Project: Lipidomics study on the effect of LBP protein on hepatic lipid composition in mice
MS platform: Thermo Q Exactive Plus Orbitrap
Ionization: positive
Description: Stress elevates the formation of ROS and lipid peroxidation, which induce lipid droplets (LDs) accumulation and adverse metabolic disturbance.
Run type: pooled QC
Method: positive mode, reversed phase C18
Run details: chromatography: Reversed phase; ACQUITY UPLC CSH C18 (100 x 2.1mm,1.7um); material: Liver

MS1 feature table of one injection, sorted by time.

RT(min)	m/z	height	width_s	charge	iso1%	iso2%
20.72	860.774	1.3e6	3	1	59	-
20.72	575.506	1.3e6	5	1	34	-
20.72	919.717	1.2e6	11	1	62	-
20.72	888.805	1.2e6	5	1	53	-
20.72	944.869	1.2e6	5	1	67	-
20.72	768.557	1.2e6	3	-	-	-
20.72	218.694	1.1e6	3	-	-	-
20.72	868.745	1.1e6	5	-	-	-
20.72	954.848	1.1e6	5	-	-	-
20.72	931.775	1.0e6	8	1	66	-
20.72	601.523	1.0e6	5	-	-	-
20.72	890.820	1.0e6	3	1	64	-
20.72	956.867	1.0e6	5	1	60	-
20.72	875.715	9.5e5	6	1	84	-
20.72	867.689	8.7e5	9	1	70	-
20.72	943.718	8.4e5	9	1	49	-
20.72	304.896	7.5e5	30	-	-	-
20.72	551.506	7.3e5	5	-	-	-
20.72	917.702	7.2e5	9	1	58	-
20.72	935.807	7.1e5	6	1	61	40
20.72	918.851	7.0e5	11	-	-	-
20.72	933.790	6.9e5	6	1	45	-
20.72	945.732	6.9e5	9	1	68	-
20.72	663.457	6.3e5	6	-	-	-
20.72	440.871	5.7e5	23	-	-	-
20.72	859.768	5.7e5	5	-	-	-
20.72	764.527	5.6e5	5	-	-	-
20.72	599.507	5.0e5	6	-	-	-
20.72	579.537	4.7e5	8	-	-	-
20.72	974.818	4.5e5	12	-	-	-
20.72	891.686	4.5e5	9	1	67	-
20.72	833.592	4.4e5	6	-	-	-
20.72	827.714	4.3e5	6	-	-	-
20.72	825.701	4.3e5	15	-	-	-
20.72	634.544	4.1e5	11	-	-	-
20.72	941.703	4.0e5	9	1	48	-
20.74	758.573	6.3e6	5	1	50	-
20.74	760.588	5.8e6	5	1	47	13
20.74	782.573	4.9e6	5	1	47	-
20.74	810.604	3.9e6	5	1	52	26
20.74	301.546	1.1e6	6	-	-	-
20.74	871.717	1.0e6	9	1	46	-
20.74	780.555	8.3e5	5	-	-	-
20.74	1738.506	7.0e5	5	1	92	-
20.74	830.733	6.1e5	6	-	-	-
20.74	804.556	6.1e5	8	-	-	-
20.74	636.559	4.8e5	6	1	51	-
20.74	1736.494	4.0e5	5	1	95	-
20.74	955.775	3.9e5	5	-	-	-
20.74	849.699	3.7e5	5	-	-	-
20.80	356.911	4.4e5	34	-	-	-
20.80	372.883	3.8e5	27	-	-	-
20.87	768.558	8.5e5	8	-	-	-
20.87	764.526	4.6e5	8	-	-	-
20.92	758.573	6.3e6	7	1	46	-
20.92	760.588	6.2e6	7	1	45	13
20.92	806.573	4.9e6	7	1	52	-
20.92	782.573	4.8e6	7	1	50	-
20.92	786.604	4.1e6	7	1	46	26
20.92	810.604	3.6e6	7	1	50	30
20.92	784.587	2.1e6	7	1	45	-
20.92	834.605	1.8e6	7	-	-	-
20.92	780.556	8.3e5	8	-	-	-
20.92	732.558	4.2e5	8	-	-	-
21.08	758.573	1.2e7	5	1	48	-
21.08	760.588	1.1e7	4	1	44	-
21.08	782.573	9.0e6	5	1	48	-
21.08	902.820	9.0e6	6	1	59	-
21.08	806.573	8.4e6	4	1	50	-
21.08	786.604	7.0e6	4	1	46	-
21.08	904.835	6.8e6	7	1	55	25
21.08	872.775	6.3e6	6	1	62	-
21.08	810.604	6.1e6	4	1	49	-
21.08	848.774	5.7e6	6	-	-	-
21.08	900.805	5.7e6	7	1	66	-
21.08	850.788	4.3e6	7	-	-	-
21.08	784.587	3.9e6	5	-	-	-
21.08	898.789	3.5e6	6	1	66	-
21.08	834.605	3.1e6	4	-	-	-
21.08	852.804	2.9e6	6	1	49	15
21.08	846.758	2.8e6	6	1	59	-
21.08	880.834	2.0e6	7	1	52	19
21.08	922.789	2.0e6	6	1	55	-
21.08	924.804	1.8e6	6	1	59	-
21.08	926.819	1.6e6	7	1	61	-
21.08	896.774	1.6e6	6	1	55	-
21.08	930.851	1.5e6	7	1	73	-
21.08	928.835	1.4e6	7	1	62	-
21.08	768.558	1.4e6	7	-	-	-
21.08	824.774	1.2e6	6	1	52	-
21.08	870.759	1.2e6	6	1	58	-
21.08	920.774	8.0e5	6	-	-	-
21.08	950.820	7.3e5	6	-	-	-
21.08	822.757	5.5e5	6	-	-	-
21.08	952.835	4.7e5	7	-	-	-
21.08	844.743	4.5e5	6	-	-	-
21.08	901.731	4.2e5	7	-	-	-
21.08	894.759	4.0e5	14	-	-	-
21.17	786.604	1.1e7	5	1	48	28
21.17	810.604	1.0e7	5	1	50	29
21.17	902.820	7.0e6	5	1	66	-
21.17	784.587	6.9e6	5	1	40	-
21.17	872.775	5.7e6	5	1	60	-
21.17	904.834	5.3e6	5	1	54	22
21.17	834.604	5.3e6	5	1	53	-
21.17	900.805	4.8e6	5	1	65	-
21.17	848.774	4.7e6	5	1	55	-
21.17	850.788	3.2e6	5	-	-	-
21.17	898.789	3.0e6	5	1	65	-
21.17	846.759	2.5e6	5	1	58	-
21.17	768.557	2.4e6	5	1	47	-
21.17	734.573	2.2e6	11	-	-	-
21.17	756.558	2.0e6	11	-	-	-
21.17	780.557	1.7e6	11	-	-	-
21.17	922.790	1.5e6	5	1	62	-
21.17	924.804	1.5e6	5	1	59	-
21.17	877.736	1.5e6	5	1	60	-
21.17	926.819	1.5e6	5	1	55	-
21.17	896.774	1.3e6	5	1	56	-
21.17	930.851	1.3e6	5	1	58	-
21.17	880.834	1.3e6	5	1	58	-
21.17	928.835	1.2e6	5	1	60	-
21.17	870.759	1.1e6	5	1	57	-
21.17	905.760	1.1e6	5	-	-	-
21.17	824.774	9.3e5	5	1	48	-
21.17	903.748	8.0e5	5	1	72	-
21.17	855.744	7.1e5	5	-	-	-
21.17	920.774	6.5e5	7	-	-	-
21.17	851.717	6.5e5	5	1	59	-
21.17	627.539	5.4e5	12	-	-	-
21.17	950.821	5.1e5	5	-	-	-
21.17	927.744	4.8e5	5	-	-	-
21.17	822.757	4.5e5	5	-	-	-
21.17	844.744	4.3e5	7	-	-	-
21.17	929.759	4.1e5	7	-	-	-
21.17	901.731	4.1e5	5	-	-	-
21.17	908.864	3.7e5	7	-	-	-
21.38	758.573	1.2e6	7	1	46	-
21.38	760.588	1.1e6	7	1	47	-
21.38	806.573	9.8e5	7	1	49	-
21.38	782.573	9.4e5	7	1	44	-
21.38	786.604	7.2e5	7	1	46	28
21.38	810.605	6.0e5	7	-	-	-
21.38	784.587	4.2e5	6	-	-	-
21.52	758.574	3.7e6	6	1	47	-
21.52	760.589	3.4e6	6	1	45	12
21.52	806.574	3.0e6	6	1	51	-
21.52	782.574	2.6e6	6	1	48	-
21.52	786.605	1.9e6	6	1	52	29
21.52	810.605	1.6e6	6	1	53	30
21.52	784.587	1.2e6	6	1	49	-
21.52	274.275	7.4e5	6	-	-	-
21.52	834.605	7.0e5	4	1	54	-
21.52	780.557	5.0e5	7	-	-	-
21.52	768.558	4.3e5	4	1	46	-
21.52	832.589	4.0e5	8	-	-	-
21.63	904.835	2.1e6	10	-	-	-
21.63	758.573	1.8e6	5	1	48	-
21.63	760.588	1.6e6	5	1	46	-
21.63	782.573	1.2e6	5	1	52	-
21.63	806.573	1.2e6	5	1	49	-
21.63	810.605	8.7e5	5	1	46	-
21.63	899.793	7.0e5	15	-	-	-
21.63	784.588	6.1e5	5	-	-	-
21.63	930.852	5.5e5	15	1	57	-
21.63	926.820	5.4e5	10	-	-	-
21.63	928.836	5.2e5	8	1	65	-
21.63	906.846	5.1e5	10	-	-	-
21.63	922.790	5.0e5	10	1	60	-
21.63	878.738	4.1e5	10	-	-	-
21.63	855.744	3.8e5	8	-	-	-
21.63	903.748	3.7e5	10	-	-	-
21.98	758.574	9.5e5	7	1	47	-
21.98	760.589	8.8e5	7	1	43	11
21.98	782.574	7.9e5	7	1	58	-
21.98	806.574	7.9e5	7	1	52	27
21.98	496.343	4.8e5	4	-	-	-
21.98	786.605	4.5e5	7	1	54	26
21.98	810.605	4.0e5	7	1	42	-
23.05	782.574	9.1e5	4	1	50	-
23.05	784.588	3.7e5	4	-	-	-
23.08	758.574	1.2e6	4	1	47	-
23.08	760.588	9.1e5	4	1	40	-
23.08	806.574	6.4e5	4	1	57	-
23.08	786.605	5.4e5	4	1	50	-
23.08	810.605	5.3e5	4	1	43	-
23.29	758.574	4.7e6	6	1	47	-
23.29	760.588	3.4e6	6	-	-	-
23.29	782.574	3.1e6	6	-	-	-
23.29	806.574	2.9e6	8	-	-	-
23.29	786.605	2.0e6	6	-	-	-
23.29	810.605	1.7e6	6	-	-	-
23.29	784.588	1.6e6	8	-	-	-
23.29	274.275	8.5e5	6	1	17	-
23.29	513.845	6.3e5	6	-	-	-
23.29	573.903	5.3e5	8	-	-	-
23.61	758.575	9.2e6	5	1	47	-
23.61	760.589	6.7e6	5	-	-	-
23.61	782.575	6.6e6	5	-	-	-
23.61	806.575	5.6e6	8	-	-	-
